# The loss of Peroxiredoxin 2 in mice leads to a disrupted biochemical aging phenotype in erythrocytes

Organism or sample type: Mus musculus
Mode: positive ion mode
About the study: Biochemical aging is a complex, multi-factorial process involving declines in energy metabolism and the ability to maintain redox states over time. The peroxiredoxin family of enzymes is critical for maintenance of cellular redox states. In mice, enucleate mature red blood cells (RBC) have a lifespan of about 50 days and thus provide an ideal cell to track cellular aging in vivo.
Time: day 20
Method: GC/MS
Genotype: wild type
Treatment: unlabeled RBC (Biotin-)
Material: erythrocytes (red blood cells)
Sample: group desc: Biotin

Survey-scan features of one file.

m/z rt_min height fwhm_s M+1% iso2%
315.2 12.01 1.1e5 2 - -
343.2 12.01 7.6e4 1 - -
146.3 12.01 6.8e4 2 - -
344.1 12.01 6.7e4 1 35 23
211.1 12.02 2.1e5 1 19 14
342.3 12.02 1.3e5 1 - -
191.2 12.02 1.3e5 2 - -
72.3 12.02 1.2e5 3 - -
280.9 12.02 9.3e4 3 - -
243.2 12.02 9.2e4 1 27 -
314.8 12.02 7.2e4 2 - -
210.3 12.02 6.5e4 1 - -
224.8 12.02 6.5e4 1 - -
217.2 12.02 6.4e4 1 - -
242.2 12.02 6.2e4 1 - -
227.1 12.02 1.8e5 1 - -
206.5 12.02 1.3e5 1 - -
128.6 12.02 6.9e4 2 - -
193.1 12.02 6.1e4 2 - -
133.1 12.03 7.6e4 3 - -
196.4 12.04 6.1e4 2 - -
82.1 12.04 6.5e4 2 - -
95.2 12.05 8.1e4 3 - -
93.1 12.05 6.2e4 1 - -
83.2 12.06 6.2e4 2 - -
339.3 12.06 1.9e5 1 38 -
96.2 12.06 1.6e5 1 - -
145.1 12.06 1.3e5 1 - -
222.1 12.06 7.6e4 1 - -
57.1 12.06 7.3e4 2 - -
55.1 12.07 2.2e5 1 - -
69.0 12.07 1.4e5 2 - -
67.1 12.07 1.2e5 1 - -
74.1 12.07 1.2e5 1 - -
131.1 12.07 1.1e5 1 - -
132.1 12.07 1.1e5 1 - -
128.5 12.07 9.1e4 1 - -
81.2 12.07 8.6e4 2 - -
98.1 12.07 8.2e4 1 - -
54.2 12.07 7.8e4 1 - -
82.0 12.07 6.7e4 1 - -
97.2 12.07 6.3e4 1 - -
341.2 12.12 6.6e4 2 - -
66.1 12.13 6.5e4 2 - -
148.2 12.13 6.3e4 3 - -
209.2 12.15 9.7e4 2 - -
299.0 12.15 1.2e5 3 - -
128.8 12.15 9.0e4 2 - -
69.1 12.15 2.2e5 2 - -
57.2 12.15 1.9e5 1 - -
299.2 12.15 1.6e5 2 - -
72.1 12.15 1.5e5 1 - -
133.1 12.15 1.5e5 1 - -
315.2 12.15 1.3e5 1 33 28
145.5 12.15 1.3e5 2 - -
201.3 12.15 1.1e5 1 - -
95.1 12.15 9.9e4 1 - -
81.4 12.15 8.4e4 2 - -
143.2 12.15 7.8e4 1 - -
56.1 12.15 6.2e4 2 - -
55.1 12.16 2.9e5 1 - -
145.1 12.16 2.8e5 2 - -
147.2 12.16 2.7e5 4 - -
74.1 12.16 2.5e5 1 - -
131.1 12.16 1.8e5 1 - -
146.5 12.16 1.8e5 3 - -
340.4 12.16 1.2e5 2 - -
128.3 12.16 8.8e4 1 - -
130.0 12.16 8.1e4 1 - -
185.3 12.16 7.9e4 2 - -
83.2 12.16 7.9e4 1 - -
96.9 12.16 7.6e4 2 - -
67.0 12.16 7.6e4 2 - -
159.4 12.16 7.3e4 2 - -
205.9 12.16 6.9e4 3 - -
297.3 12.16 6.8e4 1 - -
93.1 12.16 6.4e4 3 - -
71.2 12.16 6.3e4 2 - -
79.4 12.16 6.3e4 1 - -
311.5 12.16 6.3e4 1 35 -
127.2 12.16 6.1e4 2 - -
68.8 12.16 7.3e4 3 - -
193.1 12.17 7.6e4 1 - -
341.0 12.18 6.9e4 1 - -
96.3 12.18 6.4e4 2 - -
86.2 12.20 9.7e4 2 - -
160.2 12.20 9.3e4 1 - -
148.2 12.20 8.8e4 5 - -
115.2 12.20 6.4e4 2 - -
205.1 12.20 6.4e4 1 - -
116.1 12.20 1.9e5 1 - -
174.1 12.20 1.4e5 1 - -
172.1 12.20 9.5e4 1 - -
155.9 12.20 9.3e4 2 - -
156.4 12.20 8.5e4 1 - -
142.2 12.20 8.5e4 1 - -
267.1 12.22 7.8e4 2 - -
299.2 12.22 9.9e4 2 - -
204.3 12.23 1.2e5 1 - -
55.1 12.23 6.0e4 2 - -
206.4 12.23 1.5e5 3 - -
298.8 12.23 1.2e5 2 - -
129.0 12.23 1.1e5 1 - -
387.3 12.23 9.3e4 1 - -
57.2 12.23 6.3e4 2 - -
203.9 12.24 1.4e5 1 - -
217.1 12.24 1.0e5 2 - -
96.0 12.24 7.7e4 1 - -
133.1 12.24 9.2e4 1 - -
191.1 12.25 1.0e5 4 - -
221.1 12.25 7.0e4 1 - -
299.2 12.27 1.1e5 5 - -
294.9 12.28 6.7e4 2 - -
131.2 12.28 6.1e4 2 - -
206.0 12.30 7.9e4 6 - -
221.1 12.31 6.4e4 2 - -
96.2 12.32 9.2e4 3 - -
149.1 12.35 6.9e4 1 - -
83.0 12.35 6.8e4 1 - -
146.8 12.36 1.8e5 2 - -
74.8 12.36 1.7e5 1 - -
204.3 12.36 1.7e5 1 24 -
204.1 12.36 2.1e5 2 19 -
216.9 12.36 7.4e4 2 - -
192.7 12.36 6.2e4 2 - -
208.9 12.37 9.3e4 1 - -
206.5 12.38 1.1e5 2 - -
146.2 12.38 7.4e4 1 - -
282.2 12.39 6.8e4 3 - -
129.1 12.40 8.5e4 1 - -
77.0 12.41 9.9e4 1 - -
65.2 12.41 9.8e4 1 - -
79.1 12.41 8.9e4 2 - -
85.4 12.41 8.7e4 1 - -
118.4 12.41 8.3e4 3 - -
84.3 12.41 8.3e4 2 - -
72.3 12.41 7.9e4 2 - -
105.9 12.41 6.6e4 1 - -
55.1 12.42 2.6e5 1 - -
71.2 12.42 2.5e5 1 - -
302.0 12.42 2.2e5 1 - -
104.1 12.42 1.7e5 1 - -
119.1 12.42 1.7e5 1 - -
78.0 12.42 1.7e5 1 - -
69.1 12.42 1.5e5 1 - -
117.1 12.42 1.2e5 2 - -
89.7 12.42 1.1e5 1 - -
56.1 12.42 9.8e4 1 - -
70.2 12.42 9.5e4 1 - -
132.3 12.42 9.0e4 2 - -
103.3 12.42 6.8e4 1 - -
106.2 12.42 6.7e4 1 - -
193.1 12.42 6.3e4 4 - -
146.2 12.42 8.5e4 1 - -
85.1 12.42 8.2e4 2 - -
134.3 12.42 8.1e4 1 - -
96.1 12.42 7.0e4 2 - -
190.9 12.43 7.2e4 4 - -
146.2 12.44 7.7e4 1 - -
72.3 12.44 1.1e5 1 - -
146.5 12.48 1.0e5 2 - -
283.3 12.48 6.4e4 1 - -
267.2 12.48 6.0e4 2 - -
221.1 12.48 8.9e4 2 - -
149.3 12.49 6.4e4 2 - -
282.1 12.49 7.4e4 2 - -
149.1 12.49 6.6e4 3 - -
86.2 12.50 7.1e4 1 - -
299.2 12.51 1.8e5 1 - -
387.3 12.51 1.4e5 1 - -
103.1 12.51 6.1e4 1 - -
204.2 12.51 2.7e5 1 - -
216.9 12.51 1.9e5 1 - -
74.2 12.51 1.5e5 1 - -
205.2 12.51 1.2e5 1 - -
129.2 12.51 1.1e5 1 - -
71.7 12.51 7.8e4 2 - -
189.3 12.51 6.6e4 1 - -
217.2 12.52 1.5e5 1 24 -
128.9 12.52 9.2e4 2 - -
146.1 12.52 8.8e4 2 - -
147.8 12.53 8.3e4 2 - -
300.3 12.53 6.8e4 3 - -
77.1 12.54 6.6e4 5 - -
72.2 12.54 1.2e5 1 - -
281.1 12.55 1.5e5 4 - -
132.7 12.56 6.6e4 2 - -
146.0 12.57 7.0e4 2 - -
72.2 12.57 8.5e4 2 - -
55.2 12.57 1.7e5 1 - -
97.2 12.57 9.3e4 1 - -
98.1 12.57 6.3e4 1 - -
191.1 12.58 1.9e5 2 - -
128.7 12.58 1.6e5 1 - -
315.2 12.58 1.6e5 1 33 28
57.2 12.58 1.4e5 1 - -
357.2 12.58 1.4e5 1 21 -
56.2 12.58 1.2e5 1 - -
69.1 12.58 1.2e5 3 - -
211.1 12.58 9.6e4 1 26 25
